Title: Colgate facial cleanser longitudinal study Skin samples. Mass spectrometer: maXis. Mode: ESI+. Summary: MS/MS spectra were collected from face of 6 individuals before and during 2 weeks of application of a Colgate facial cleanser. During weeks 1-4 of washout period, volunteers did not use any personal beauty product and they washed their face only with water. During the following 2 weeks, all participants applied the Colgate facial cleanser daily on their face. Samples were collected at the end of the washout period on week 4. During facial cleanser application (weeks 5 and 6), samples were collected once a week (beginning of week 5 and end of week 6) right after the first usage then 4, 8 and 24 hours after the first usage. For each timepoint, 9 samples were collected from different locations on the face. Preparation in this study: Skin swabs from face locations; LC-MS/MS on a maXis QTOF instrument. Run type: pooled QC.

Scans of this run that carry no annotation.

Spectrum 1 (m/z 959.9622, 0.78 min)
mz,intensity
959.971,100
957.994,31
469.924,13
540.168,10
560.930,9
917.383,8
480.487,7
714.920,7
733.931,6
905.490,6
561.907,5
957.774,5
105.050,5
774.863,5
559.713,4
337.090,4
657.352,4
657.957,4

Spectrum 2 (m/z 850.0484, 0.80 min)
mz,intensity
808.001,100
850.049,37
809.000,28
675.978,12
655.972,8
810.026,6
319.929,6
676.972,6
344.925,5
583.970,5
431.952,4
254.952,4
563.947,4
523.960,4
585.002,3
458.779,3
591.000,3
357.942,3

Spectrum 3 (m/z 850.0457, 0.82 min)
mz,intensity
808.002,100
850.053,32
809.010,22
675.977,14
299.927,8
810.001,7
431.947,6
175.986,6
676.993,6
359.954,5
695.983,5
246.916,5
694.006,5
583.978,4
655.994,4
287.993,4
320.923,4
456.931,4

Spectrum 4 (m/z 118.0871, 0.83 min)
mz,intensity
118.087,100
117.089,10

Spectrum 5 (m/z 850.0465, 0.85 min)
mz,intensity
808.002,100
850.046,25
675.976,17
809.008,15
431.949,5
543.961,5
563.971,5
696.000,5
227.927,4
656.008,4

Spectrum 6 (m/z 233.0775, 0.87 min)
mz,intensity
233.080,100
205.969,25
113.094,14
217.108,11
203.928,8
141.987,5

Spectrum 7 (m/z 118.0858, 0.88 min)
mz,intensity
118.085,100
95.021,28

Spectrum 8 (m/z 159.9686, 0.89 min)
mz,intensity
159.968,100
117.955,26
146.962,24
141.954,16
154.033,8

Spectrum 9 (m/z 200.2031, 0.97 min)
mz,intensity
200.202,100
135.967,24
163.155,19
176.982,19
181.156,19
173.081,15
183.097,14

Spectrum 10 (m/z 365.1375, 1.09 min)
mz,intensity
320.854,100
342.178,92
247.134,89
235.137,86
297.115,52
337.208,39
363.171,38

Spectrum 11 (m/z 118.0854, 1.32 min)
mz,intensity
118.088,100
99.046,14

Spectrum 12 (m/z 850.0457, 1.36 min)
mz,intensity
808.004,100
850.047,54
809.005,18
675.986,12
543.967,8
245.933,7
431.949,5
348.976,4
227.920,4
319.934,4
515.976,4
810.012,4
339.939,4
359.947,4
337.941,3
655.982,3
175.981,3
299.927,3

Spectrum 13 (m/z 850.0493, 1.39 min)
mz,intensity
808.002,100
850.047,39
675.980,17
809.010,13
236.969,7
227.930,6
451.956,6
656.006,6
543.962,5
319.933,4
563.967,4
299.935,4
256.918,3
655.969,3
292.926,3

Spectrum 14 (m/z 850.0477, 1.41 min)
mz,intensity
807.998,100
850.047,43
809.008,14
675.996,11
359.948,8
319.932,7
431.943,7
807.888,6
563.977,5
655.951,5
210.919,5
248.912,4
227.927,4
543.932,4
593.425,3
391.935,3
268.019,3
239.935,3

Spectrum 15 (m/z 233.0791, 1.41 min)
mz,intensity
233.082,100
199.132,15

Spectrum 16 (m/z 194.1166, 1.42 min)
mz,intensity
194.120,100
136.069,27
175.020,22
175.091,18
118.978,10

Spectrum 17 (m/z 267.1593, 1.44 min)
mz,intensity
267.161,100
231.212,19
129.094,16
191.179,15
233.213,13
185.021,12
265.246,10
209.114,10

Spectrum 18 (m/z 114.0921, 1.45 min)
mz,intensity
114.091,100
90.950,8

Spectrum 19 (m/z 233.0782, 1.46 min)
mz,intensity
233.075,100
168.942,9

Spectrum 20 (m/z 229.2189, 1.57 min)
mz,intensity
229.217,100
125.102,29
125.990,28
186.958,26
195.066,23
181.952,19
211.091,19
187.916,18
101.057,18
150.128,16
186.986,16
224.108,15
187.952,5

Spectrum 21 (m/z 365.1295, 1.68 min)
mz,intensity
195.102,100
287.214,90
301.156,79
332.902,70
363.250,69
229.070,51
318.926,42

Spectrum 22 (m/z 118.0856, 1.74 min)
mz,intensity
118.088,100
118.023,14
117.080,10

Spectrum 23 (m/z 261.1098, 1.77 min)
mz,intensity
201.203,100
221.159,53
259.205,36

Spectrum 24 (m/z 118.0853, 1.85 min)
mz,intensity
118.087,100

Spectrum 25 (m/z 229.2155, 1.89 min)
mz,intensity
158.991,100
111.045,88
103.073,86
191.182,82
97.987,68
128.121,68
177.132,68
211.089,68
201.184,61
123.008,57
187.164,43

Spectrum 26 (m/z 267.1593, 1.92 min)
mz,intensity
245.113,100
249.148,100
177.132,95
219.220,95
232.135,93
194.992,62
232.087,19

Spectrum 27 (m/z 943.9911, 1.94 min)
mz,intensity
943.985,100
303.187,4
681.899,4
658.988,4
875.565,4
530.336,4
309.902,4
480.989,3
902.047,3
80.945,3
247.048,2
299.941,2
480.508,2
607.965,2
894.613,2
901.990,2
708.955,2
689.430,1

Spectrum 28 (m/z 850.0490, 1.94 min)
mz,intensity
807.995,100
850.045,45
808.995,26
675.979,19
245.936,14
543.963,13
299.931,12
693.983,9
583.977,8
249.898,7
193.101,7
431.953,7
469.950,6
482.027,6
276.972,6
563.993,5
460.964,5
339.932,5

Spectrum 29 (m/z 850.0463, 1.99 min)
mz,intensity
807.997,100
850.048,52
809.023,28
810.012,12
348.973,9
675.976,9
368.977,8
411.957,6
597.455,5
543.961,5
196.001,5
181.079,4
563.963,4
523.942,4
696.985,4
288.006,4
547.200,4
359.953,4

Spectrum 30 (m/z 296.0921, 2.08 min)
mz,intensity
296.092,100
226.051,9
255.153,9
289.105,9
236.077,8
235.170,8
239.244,8
285.900,8
161.138,7
294.146,7
265.276,7
194.063,7
241.068,6
277.091,5
212.197,3
178.030,3
255.224,2

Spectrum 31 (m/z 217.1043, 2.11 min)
mz,intensity
217.107,100
200.185,8
207.015,7

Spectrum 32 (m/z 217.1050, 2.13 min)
mz,intensity
217.105,100
171.095,12

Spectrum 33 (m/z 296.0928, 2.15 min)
mz,intensity
296.092,100
236.078,31
113.131,27
195.211,26
268.059,23
180.079,19
256.229,18
195.096,15
239.230,13
252.051,12
254.082,12
167.071,11
263.230,9
260.930,8

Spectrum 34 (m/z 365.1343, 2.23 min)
mz,intensity
305.237,100
342.170,69
281.112,62
361.224,59
304.227,57
347.315,53
301.956,44
363.202,40
343.164,31
306.250,30
307.170,30
305.121,28
317.202,27
319.156,27
228.850,15

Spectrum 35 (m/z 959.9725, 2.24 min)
mz,intensity
957.996,100
331.203,30
690.254,26
287.092,25
713.959,25
816.444,21
356.907,20
433.488,20
677.958,19
360.930,19
489.895,19
581.919,18
680.927,17
562.165,17
899.658,17
565.959,16
556.680,16
666.848,14

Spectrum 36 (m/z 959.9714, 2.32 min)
mz,intensity
959.968,100
957.997,84
825.958,28
238.956,22
211.025,20
678.007,20
480.988,16
400.931,15
80.948,15
257.985,14
601.962,13
790.025,13
866.971,12
637.099,12
321.926,11
706.349,11
711.975,10
357.908,9

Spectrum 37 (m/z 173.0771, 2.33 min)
mz,intensity
173.077,100
145.035,31
162.006,22

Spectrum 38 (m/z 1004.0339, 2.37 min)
mz,intensity
943.994,100
944.989,19
922.053,11
696.896,11
876.980,9
864.261,9
750.562,8
681.003,7
774.997,6
84.078,6
222.971,6
652.212,6
901.981,6
983.159,6
789.999,5
911.594,4
546.254,4

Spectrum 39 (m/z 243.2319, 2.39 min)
mz,intensity
243.236,100
195.138,29
165.088,24
186.047,21
223.207,21
97.066,17

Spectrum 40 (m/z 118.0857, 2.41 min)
mz,intensity
118.085,100
95.019,10

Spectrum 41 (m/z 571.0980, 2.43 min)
mz,intensity
301.076,100
293.016,17
302.079,16
303.073,7
294.019,5

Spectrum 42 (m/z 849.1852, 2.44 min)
mz,intensity
301.073,100
302.075,14
293.013,11
808.006,8
303.066,5
579.155,5
571.105,4
279.095,4

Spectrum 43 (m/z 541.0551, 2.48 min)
mz,intensity
271.032,100
156.012,16
272.033,15
273.031,7

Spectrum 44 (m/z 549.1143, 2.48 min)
mz,intensity
279.090,100
280.096,22
204.045,14
293.016,5
186.029,4
282.179,4
281.092,3

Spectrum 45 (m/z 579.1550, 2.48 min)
mz,intensity
301.075,100
302.073,18
303.068,14
308.994,9
339.120,5
306.873,5
315.997,5
327.846,5
310.984,5
344.990,5
360.966,4
538.400,4
293.015,4
309.163,4
311.114,4
319.082,3
261.114,3
127.108,3

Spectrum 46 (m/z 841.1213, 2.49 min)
mz,intensity
301.073,100
293.012,49
302.073,15
571.102,11
294.016,6
295.005,5
565.017,5
586.026,4
563.043,3
480.933,3
572.101,3
554.144,3

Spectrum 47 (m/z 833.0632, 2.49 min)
mz,intensity
293.015,100
294.022,20
563.040,14
295.014,11
311.022,5
578.443,5
347.957,5
279.098,5
564.968,4
334.038,4
326.991,3
550.419,3
609.041,3

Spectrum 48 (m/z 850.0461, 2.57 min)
mz,intensity
807.993,100
850.051,24
809.007,17
543.971,12
675.981,11
655.971,7
320.924,5
564.972,5
236.957,5
299.926,5
657.007,5
357.968,5
248.929,4
451.946,4
523.936,4
584.979,4
810.001,4
359.938,4

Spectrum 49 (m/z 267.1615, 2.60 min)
mz,intensity
267.159,100
171.139,17
251.166,17
223.044,16
245.030,14
151.143,11
250.108,10
215.145,6
265.211,6

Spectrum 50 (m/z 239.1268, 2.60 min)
mz,intensity
239.127,100
159.100,27
95.087,25
113.134,25
221.075,23
221.154,21
143.103,17
223.206,17
83.085,16
165.097,13

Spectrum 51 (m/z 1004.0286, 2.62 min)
mz,intensity
943.989,100
944.994,25
968.925,9
872.042,8
481.296,7
946.000,6
528.928,6
947.006,6
882.784,6
562.168,5
368.236,5
943.757,5
397.030,5
522.967,5
261.103,5
762.550,5
527.171,5
945.120,5

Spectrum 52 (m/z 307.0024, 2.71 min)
mz,intensity
307.006,100
167.145,9
262.107,7
305.209,6
303.184,6
212.988,5
251.166,2

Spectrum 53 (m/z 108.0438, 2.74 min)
mz,intensity
108.042,100

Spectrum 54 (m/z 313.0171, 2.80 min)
mz,intensity
313.019,100
184.006,52
149.057,40
268.264,25
293.208,21
247.098,16
311.221,16
265.250,16
219.213,12
163.146,12
184.208,12
311.181,11
219.000,11
283.162,11
272.268,10
279.235,10
255.220,9
143.858,4

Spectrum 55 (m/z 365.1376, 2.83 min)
mz,intensity
365.143,100
305.146,16
256.092,10
237.296,9
319.154,6
339.227,5
312.279,4
341.167,3

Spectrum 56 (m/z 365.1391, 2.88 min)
mz,intensity
363.024,100
99.047,97
363.214,95
326.236,83
215.071,78
361.226,78
317.196,74
279.149,57
313.204,57
186.832,31
317.815,22

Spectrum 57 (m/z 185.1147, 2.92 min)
mz,intensity
185.115,100
181.118,13
167.069,12
127.093,11
181.950,11
161.973,9
167.103,9
163.107,8
109.064,7
159.961,3

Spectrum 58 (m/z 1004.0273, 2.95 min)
mz,intensity
943.996,100
944.998,41
265.112,11
946.017,11
678.960,10
282.149,9
795.002,9
633.086,7
945.347,7
945.966,7
617.872,6
922.019,6
749.586,6
754.992,5
829.214,4
931.103,4
488.114,4
632.395,3

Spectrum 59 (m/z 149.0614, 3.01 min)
mz,intensity
113.059,100

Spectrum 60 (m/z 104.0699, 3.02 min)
mz,intensity
104.074,100
86.060,13
